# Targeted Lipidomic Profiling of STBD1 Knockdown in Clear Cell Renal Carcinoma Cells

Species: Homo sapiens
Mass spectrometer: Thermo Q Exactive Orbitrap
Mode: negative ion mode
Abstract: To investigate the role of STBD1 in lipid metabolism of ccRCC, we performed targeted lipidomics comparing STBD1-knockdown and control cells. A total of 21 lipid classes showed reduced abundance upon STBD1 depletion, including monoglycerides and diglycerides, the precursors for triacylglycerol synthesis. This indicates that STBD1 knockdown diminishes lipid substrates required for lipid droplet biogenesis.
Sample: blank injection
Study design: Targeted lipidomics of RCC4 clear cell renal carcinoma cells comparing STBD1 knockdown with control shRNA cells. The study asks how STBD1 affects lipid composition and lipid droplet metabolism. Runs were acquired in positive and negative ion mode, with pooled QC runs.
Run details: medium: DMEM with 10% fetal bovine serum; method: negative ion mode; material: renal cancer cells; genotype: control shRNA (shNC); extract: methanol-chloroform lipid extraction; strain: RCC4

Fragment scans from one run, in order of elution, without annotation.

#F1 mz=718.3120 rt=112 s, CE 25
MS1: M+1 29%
**MAJOR (>25%)** 96.9327; 267.1029; 414.2226; 463.5090; 488.7962; 613.2913; 616.7970; 658.2888

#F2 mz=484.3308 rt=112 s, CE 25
**MAJOR (>25%)** 287.2859
**MINOR (<25%)** 147.1687; 196.0374; 484.3311

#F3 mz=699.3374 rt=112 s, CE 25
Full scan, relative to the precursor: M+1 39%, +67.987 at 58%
**MAJOR (>25%)** 102.9548; 576.7157; 576.7853; 576.8782; 576.9901
**MINOR (<25%)** 361.6693; 430.0680; 608.3252

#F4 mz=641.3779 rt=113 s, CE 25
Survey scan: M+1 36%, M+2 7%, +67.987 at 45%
**MAJOR (>25%)** 112.9843
**MINOR (<25%)** 97.4767; 210.1170

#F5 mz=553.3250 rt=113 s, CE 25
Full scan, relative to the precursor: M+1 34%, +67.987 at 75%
**MAJOR (>25%)** 97.4794; 288.2928; 485.3381
**MINOR (<25%)** 75.6582; 98.8372; 151.7761; 196.0380

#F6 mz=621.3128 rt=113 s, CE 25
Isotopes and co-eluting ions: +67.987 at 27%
**MAJOR (>25%)** 288.2929; 485.3369
**MINOR (<25%)** 151.9275; 224.9749; 259.8550; 270.7660

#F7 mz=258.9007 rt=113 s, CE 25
**MAJOR (>25%)** 200.8585
**MINOR (<25%)** 76.9085; 99.9243; 146.9379; 215.8151

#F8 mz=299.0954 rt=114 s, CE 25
**MAJOR (>25%)** 91.9753; 116.9269; 299.0952

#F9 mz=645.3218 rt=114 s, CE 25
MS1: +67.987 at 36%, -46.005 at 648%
**MAJOR (>25%)** 116.9272; 576.9091; 576.9951
**MINOR (<25%)** 245.2651; 324.3734

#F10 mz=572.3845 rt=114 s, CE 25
**MAJOR (>25%)** 287.2866; 512.3627
**MINOR (<25%)** 132.1324; 133.9594; 224.0704

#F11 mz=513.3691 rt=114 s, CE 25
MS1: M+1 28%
**MAJOR (>25%)** 288.2926; 513.3689
**MINOR (<25%)** 224.0689; 242.0796

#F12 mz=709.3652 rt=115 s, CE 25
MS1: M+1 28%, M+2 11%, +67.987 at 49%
**MAJOR (>25%)** 112.9843
**MINOR (<25%)** 126.0989; 176.8148; 180.9728; 357.1346; 478.7157

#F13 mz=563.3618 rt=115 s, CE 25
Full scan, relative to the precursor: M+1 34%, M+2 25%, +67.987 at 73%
**MAJOR (>25%)** 127.0975; 288.2923; 513.3691
**MINOR (<25%)** 111.1145; 122.9746; 200.1986; 224.2467; 227.1207; 242.7378; 305.3791

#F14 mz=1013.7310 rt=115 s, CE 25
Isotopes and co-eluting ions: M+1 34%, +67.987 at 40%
**MAJOR (>25%)** 288.2923; 485.3398
**MINOR (<25%)** 92.9976; 198.2055; 393.0917; 495.2959; 571.9567; 639.8568

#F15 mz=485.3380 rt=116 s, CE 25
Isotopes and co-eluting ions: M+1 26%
**MAJOR (>25%)** 288.2927; 485.3379
**MINOR (<25%)** 140.0107; 196.0374; 214.0483

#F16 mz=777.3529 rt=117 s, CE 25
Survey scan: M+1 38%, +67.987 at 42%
**MAJOR (>25%)** 112.9844
**MINOR (<25%)** 186.2394; 201.1601; 367.8705

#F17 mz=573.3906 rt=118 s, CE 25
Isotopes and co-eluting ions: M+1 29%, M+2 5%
**MAJOR (>25%)** 288.2926; 513.3691
**MINOR (<25%)** 206.0967; 224.0689; 242.0795; 335.3648; 356.3277; 455.4868

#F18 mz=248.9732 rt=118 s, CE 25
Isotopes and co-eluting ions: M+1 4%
**MAJOR (>25%)** 248.9731
**MINOR (<25%)** 248.9194; 249.0157; 249.0267

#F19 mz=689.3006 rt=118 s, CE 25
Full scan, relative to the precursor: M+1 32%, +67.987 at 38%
**MAJOR (>25%)** 160.8954; 196.0395; 288.2931; 405.1953; 485.3390; 553.3212
**MINOR (<25%)** 242.7697

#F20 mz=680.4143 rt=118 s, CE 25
**MAJOR (>25%)** 76.0515; 165.0715; 171.1020; 246.1184; 314.0410; 383.6582; 470.2011; 620.3949

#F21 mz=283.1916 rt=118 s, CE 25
**MAJOR (>25%)** 88.1155; 119.1501; 153.1564; 172.1909; 179.8736; 283.1942

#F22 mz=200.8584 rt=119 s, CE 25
**MAJOR (>25%)** 200.8588
**MINOR (<25%)** 75.0068; 97.0279; 99.9244; 115.9197; 139.1120; 143.1068; 157.0864; 157.1223; 183.1026

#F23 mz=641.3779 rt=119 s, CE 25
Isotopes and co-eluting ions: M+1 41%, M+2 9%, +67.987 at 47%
**MAJOR (>25%)** 112.9843
**MINOR (<25%)** 97.4747; 97.4815; 103.8447; 303.0138

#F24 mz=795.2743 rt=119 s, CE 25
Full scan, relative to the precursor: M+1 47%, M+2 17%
**MAJOR (>25%)** 115.9194; 158.9746
**MINOR (<25%)** 100.9319; 104.0914; 116.8843; 119.9362; 140.9163; 156.8757

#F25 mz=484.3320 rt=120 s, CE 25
**MAJOR (>25%)** 287.2859; 484.3312
**MINOR (<25%)** 82.0960; 91.0470; 113.0882; 188.8437; 196.0379; 235.1789; 380.1096

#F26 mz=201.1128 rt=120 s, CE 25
**MAJOR (>25%)** 99.9244; 201.1126
**MINOR (<25%)** 75.0068; 89.1076; 115.9194; 116.9269; 139.1120; 183.1024

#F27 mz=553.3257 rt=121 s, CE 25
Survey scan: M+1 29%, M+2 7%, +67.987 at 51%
**MAJOR (>25%)** 288.2924; 485.3361
**MINOR (<25%)** 196.0376; 197.0215; 208.2225; 390.3273; 390.3955

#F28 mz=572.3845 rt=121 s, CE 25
**MAJOR (>25%)** 287.2859; 512.3653
**MINOR (<25%)** 260.8922; 385.9428

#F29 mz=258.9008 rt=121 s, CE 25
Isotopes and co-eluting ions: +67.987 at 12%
**MAJOR (>25%)** 200.8585
**MINOR (<25%)** 83.0403; 85.0746; 99.9244; 146.9381; 162.1290; 200.8304; 215.8170; 254.0059

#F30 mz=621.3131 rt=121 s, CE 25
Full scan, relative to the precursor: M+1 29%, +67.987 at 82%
**MAJOR (>25%)** 288.2916; 403.3734; 485.3371; 523.9062
**MINOR (<25%)** 224.1388

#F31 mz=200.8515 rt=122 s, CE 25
**MAJOR (>25%)** 99.9244
**MINOR (<25%)** 75.0070; 75.0526; 115.9199; 139.1121; 157.0868; 158.8927; 183.1019

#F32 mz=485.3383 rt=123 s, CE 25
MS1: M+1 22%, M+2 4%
**MAJOR (>25%)** 288.2925; 485.3378
**MINOR (<25%)** 140.0108; 196.0373; 214.0485

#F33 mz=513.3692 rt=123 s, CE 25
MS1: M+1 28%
**MAJOR (>25%)** 288.2926; 513.3691
**MINOR (<25%)** 220.2775; 224.0696; 288.2599; 288.8201; 474.7386

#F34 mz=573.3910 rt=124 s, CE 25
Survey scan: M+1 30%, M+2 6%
**MAJOR (>25%)** 288.2927; 513.3690
**MINOR (<25%)** 142.8757; 224.0691; 257.8893; 548.6462

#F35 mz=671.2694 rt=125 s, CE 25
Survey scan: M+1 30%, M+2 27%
**MAJOR (>25%)** 387.6662; 454.7892; 508.5757; 576.9066; 576.9956

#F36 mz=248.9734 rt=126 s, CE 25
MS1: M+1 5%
**MAJOR (>25%)** 248.9732
**MINOR (<25%)** 112.9842

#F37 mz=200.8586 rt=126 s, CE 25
**MAJOR (>25%)** 200.8589
**MINOR (<25%)** 75.0070; 78.8775; 97.0278; 99.9245; 115.9195; 139.0759; 139.1122; 157.0864; 183.1023

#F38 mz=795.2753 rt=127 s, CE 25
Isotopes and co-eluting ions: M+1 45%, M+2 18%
**MAJOR (>25%)** 115.9189; 158.9749; 174.1297; 267.2109; 283.2021; 433.8953

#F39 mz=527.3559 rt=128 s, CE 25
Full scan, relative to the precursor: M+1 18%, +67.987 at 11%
**MAJOR (>25%)** 169.2024; 227.9640; 346.9377; 467.3338

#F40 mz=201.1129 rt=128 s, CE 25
**MAJOR (>25%)** 99.9245; 139.1114; 201.1127
**MINOR (<25%)** 83.1115; 89.8938; 92.9991; 97.0278; 100.9247; 114.0446; 115.9195; 116.9269; 183.1024; 194.0715

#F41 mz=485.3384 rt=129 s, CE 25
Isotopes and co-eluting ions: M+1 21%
**MAJOR (>25%)** 288.2925; 485.3354
**MINOR (<25%)** 96.9670; 123.9372; 196.0376; 263.9144; 274.9125

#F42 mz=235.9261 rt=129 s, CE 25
**MAJOR (>25%)** 87.9235; 97.4799; 103.9188; 168.0272
**MINOR (<25%)** 116.5485; 142.2035; 152.0813; 158.3540; 160.3165; 219.3063

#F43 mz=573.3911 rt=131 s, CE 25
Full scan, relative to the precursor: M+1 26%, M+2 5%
**MAJOR (>25%)** 288.2928; 513.3675
**MINOR (<25%)** 224.0695; 307.7414; 316.1899

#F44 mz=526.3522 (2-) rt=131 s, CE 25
**MAJOR (>25%)** 97.4795; 466.3328
**MINOR (<25%)** 91.0705; 106.4699; 296.1996; 391.5397; 548.6339; 618.4036

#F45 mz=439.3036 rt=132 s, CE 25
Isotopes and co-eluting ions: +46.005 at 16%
**MAJOR (>25%)** 439.3027
**MINOR (<25%)** 121.1218; 127.8954; 139.8739; 242.0870

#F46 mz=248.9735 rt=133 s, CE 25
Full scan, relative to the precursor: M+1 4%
**MAJOR (>25%)** 248.9732
**MINOR (<25%)** 112.9843

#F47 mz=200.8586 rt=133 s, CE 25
**MAJOR (>25%)** 200.8588
**MINOR (<25%)** 75.0065; 95.9429; 97.0280; 99.9243; 108.8424; 139.1122; 157.0872; 183.1026

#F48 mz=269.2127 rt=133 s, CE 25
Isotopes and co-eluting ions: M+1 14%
**MAJOR (>25%)** 269.2121
**MINOR (<25%)** 225.2228

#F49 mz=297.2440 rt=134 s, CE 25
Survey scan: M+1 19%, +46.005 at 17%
**MAJOR (>25%)** 297.2437
**MINOR (<25%)** 89.0457; 93.1039; 131.1001; 183.2155; 207.8645; 281.2407

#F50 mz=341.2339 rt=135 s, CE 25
**MAJOR (>25%)** 100.9317; 115.9194; 158.9745; 222.8406; 297.2432
**MINOR (<25%)** 199.0350; 209.7764; 261.8805; 282.2231; 287.0490

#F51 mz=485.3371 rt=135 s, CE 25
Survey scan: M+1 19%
**MAJOR (>25%)** 288.2928; 485.3377
**MINOR (<25%)** 83.0928; 167.8155; 303.2201; 395.3956

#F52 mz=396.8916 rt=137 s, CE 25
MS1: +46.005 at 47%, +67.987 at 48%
**MAJOR (>25%)** 83.4906; 104.3445; 123.3190; 146.9224; 192.9277

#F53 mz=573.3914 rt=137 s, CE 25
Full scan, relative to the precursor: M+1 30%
**MAJOR (>25%)** 288.2940; 513.3683
**MINOR (<25%)** 163.0876; 288.3220

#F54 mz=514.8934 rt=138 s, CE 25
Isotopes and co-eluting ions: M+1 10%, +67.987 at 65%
**MAJOR (>25%)** 158.8902; 174.9561; 192.9156; 242.9438; 251.2329; 258.0533; 288.7173; 289.2977; 310.9300; 349.8385; 368.3568; 396.0763; 506.9343
**MINOR (<25%)** 128.1397

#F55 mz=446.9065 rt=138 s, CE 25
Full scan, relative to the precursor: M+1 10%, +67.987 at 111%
**MAJOR (>25%)** 174.9560
**MINOR (<25%)** 95.2148; 97.4762; 130.3496; 242.9434

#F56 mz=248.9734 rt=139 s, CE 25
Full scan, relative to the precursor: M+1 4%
**MAJOR (>25%)** 248.9731
**MINOR (<25%)** 112.9843

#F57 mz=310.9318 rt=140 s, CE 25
**MAJOR (>25%)** 174.9552
**MINOR (<25%)** 133.0840; 146.9601

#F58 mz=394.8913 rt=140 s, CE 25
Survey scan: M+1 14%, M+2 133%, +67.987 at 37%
**MAJOR (>25%)** 146.9376; 190.9278; 333.1733; 334.2118

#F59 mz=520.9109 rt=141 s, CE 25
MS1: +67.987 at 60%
**MAJOR (>25%)** 103.1104; 112.9841; 123.0556; 199.0664; 282.1374; 392.9694; 450.6509

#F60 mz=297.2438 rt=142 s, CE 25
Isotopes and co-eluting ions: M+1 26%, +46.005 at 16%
**MAJOR (>25%)** 297.2431
**MINOR (<25%)** 92.6285; 97.3689; 169.0673; 284.4614

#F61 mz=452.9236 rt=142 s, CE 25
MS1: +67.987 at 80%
**MAJOR (>25%)** 97.4769; 112.9841; 121.7305; 175.4898; 224.6375
**MINOR (<25%)** 99.1140; 222.1087; 256.7048; 260.5995

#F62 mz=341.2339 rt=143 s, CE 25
**MAJOR (>25%)** 100.9320; 115.9196; 158.9746; 222.8406; 297.2437
**MINOR (<25%)** 139.0614; 223.8406

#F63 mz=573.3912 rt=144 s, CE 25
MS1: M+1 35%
**MAJOR (>25%)** 81.0424; 143.9259; 288.2929; 513.3686

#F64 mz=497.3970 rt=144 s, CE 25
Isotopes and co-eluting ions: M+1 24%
**MAJOR (>25%)** 107.1171; 114.8873; 168.9774; 275.8356; 331.3510

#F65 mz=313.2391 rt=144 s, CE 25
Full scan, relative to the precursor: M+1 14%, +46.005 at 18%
**MAJOR (>25%)** 75.0067; 247.7237; 313.2400
**MINOR (<25%)** 271.9330

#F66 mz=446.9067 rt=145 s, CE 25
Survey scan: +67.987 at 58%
**MAJOR (>25%)** 174.9555
**MINOR (<25%)** 97.4768; 160.8590; 190.4194; 242.9430

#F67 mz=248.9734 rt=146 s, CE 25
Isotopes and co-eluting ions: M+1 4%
**MAJOR (>25%)** 248.9731
**MINOR (<25%)** 112.9843

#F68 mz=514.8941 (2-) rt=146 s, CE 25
**MAJOR (>25%)** 97.4784; 100.3230; 106.0604; 113.8798; 129.7846; 174.9555; 181.7294; 242.9433; 710.5602

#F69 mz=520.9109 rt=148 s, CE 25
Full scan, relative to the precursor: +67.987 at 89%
**MAJOR (>25%)** 81.0536; 81.3529; 92.2696; 97.4788; 112.9842; 165.7330; 186.7663

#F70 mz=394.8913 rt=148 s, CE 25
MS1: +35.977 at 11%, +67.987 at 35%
**MAJOR (>25%)** 88.8815; 101.2452; 116.4639; 190.9279; 387.2813

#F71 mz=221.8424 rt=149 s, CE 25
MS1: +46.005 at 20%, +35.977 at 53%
**MAJOR (>25%)** 221.8422
**MINOR (<25%)** 152.9616; 154.0617; 162.8372

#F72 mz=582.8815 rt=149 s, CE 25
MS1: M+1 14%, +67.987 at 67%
**MAJOR (>25%)** 83.1049; 85.1054; 112.9628; 174.9554; 242.9420; 252.1848

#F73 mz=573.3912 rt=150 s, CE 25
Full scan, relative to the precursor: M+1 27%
**MAJOR (>25%)** 288.2915; 369.8590; 513.3728; 553.7329; 560.5428

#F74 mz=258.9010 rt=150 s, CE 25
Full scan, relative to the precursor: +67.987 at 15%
**MAJOR (>25%)** 200.8581
**MINOR (<25%)** 99.9240; 146.9380; 215.8165

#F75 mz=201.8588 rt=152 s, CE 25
**MAJOR (>25%)** 201.8594
**MINOR (<25%)** 99.9238

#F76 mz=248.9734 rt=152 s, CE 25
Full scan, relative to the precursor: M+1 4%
**MAJOR (>25%)** 248.9731
**MINOR (<25%)** 112.9844

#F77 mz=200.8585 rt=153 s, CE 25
**MAJOR (>25%)** 200.8588
**MINOR (<25%)** 75.0073; 97.0275; 99.9244; 107.0361; 115.9190; 139.1122; 154.0167; 180.1922; 183.1023

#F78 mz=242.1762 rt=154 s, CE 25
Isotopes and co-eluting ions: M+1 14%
**MAJOR (>25%)** 97.4767; 146.9600; 174.9552; 242.1760
**MINOR (<25%)** 76.4490; 118.7055; 169.5331; 186.4375

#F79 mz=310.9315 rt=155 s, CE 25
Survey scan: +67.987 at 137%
**MAJOR (>25%)** 174.9553
**MINOR (<25%)** 97.4768; 104.2887; 139.3204; 203.9100

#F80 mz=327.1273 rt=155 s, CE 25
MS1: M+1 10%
**MAJOR (>25%)** 116.9274; 327.1269
**MINOR (<25%)** 77.0574; 115.9194; 178.9744; 185.8529

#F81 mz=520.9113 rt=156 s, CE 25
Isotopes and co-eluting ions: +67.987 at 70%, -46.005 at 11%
**MAJOR (>25%)** 112.9841; 172.1917; 248.9597; 328.2976
**MINOR (<25%)** 218.7566; 275.2503; 301.2663

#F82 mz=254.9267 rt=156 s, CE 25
**MAJOR (>25%)** 186.9398
**MINOR (<25%)** 83.0717; 107.9454

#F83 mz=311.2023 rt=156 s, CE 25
**MAJOR (>25%)** 174.9555; 311.1981
**MINOR (<25%)** 79.1070; 81.0974; 132.0517; 146.9599; 161.1264; 197.9503; 236.9105; 265.9554

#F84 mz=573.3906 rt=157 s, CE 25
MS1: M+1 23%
**MAJOR (>25%)** 92.2529; 97.4779; 98.3558; 110.6546; 111.4090; 288.2923; 513.3676; 521.5139
**MINOR (<25%)** 81.7837; 100.7197

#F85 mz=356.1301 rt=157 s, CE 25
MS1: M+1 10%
**MAJOR (>25%)** 99.9240; 115.9198; 116.9278; 120.8640; 330.1512
**MINOR (<25%)** 131.9137; 223.2655

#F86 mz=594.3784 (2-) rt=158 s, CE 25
**MAJOR (>25%)** 97.4768; 105.2674; 125.4482; 159.4789; 165.3752; 222.2031; 243.4164; 309.2795; 428.2260; 534.3557; 741.8575; 784.8902; 881.9011; 919.0331

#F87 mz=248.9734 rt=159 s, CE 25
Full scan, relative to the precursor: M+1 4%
**MAJOR (>25%)** 248.9731
**MINOR (<25%)** 112.9841

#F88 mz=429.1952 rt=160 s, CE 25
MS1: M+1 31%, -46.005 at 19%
**MAJOR (>25%)** 99.9233; 115.9194; 116.9271; 172.9547; 310.0543; 310.7943; 408.3138

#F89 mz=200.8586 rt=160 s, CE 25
**MAJOR (>25%)** 200.8589
**MINOR (<25%)** 75.0068; 97.0279; 99.9243; 139.1123; 156.8941; 157.0862; 176.0257; 183.1027

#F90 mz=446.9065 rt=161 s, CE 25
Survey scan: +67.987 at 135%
**MAJOR (>25%)** 174.9551; 242.9433
**MINOR (<25%)** 92.1174; 124.9996; 158.9741; 245.0171; 271.3339; 337.9120; 357.1457

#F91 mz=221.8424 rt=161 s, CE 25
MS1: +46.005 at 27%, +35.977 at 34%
**MAJOR (>25%)** 221.8421
**MINOR (<25%)** 114.7261; 145.4223; 154.0613; 162.8377; 169.5352
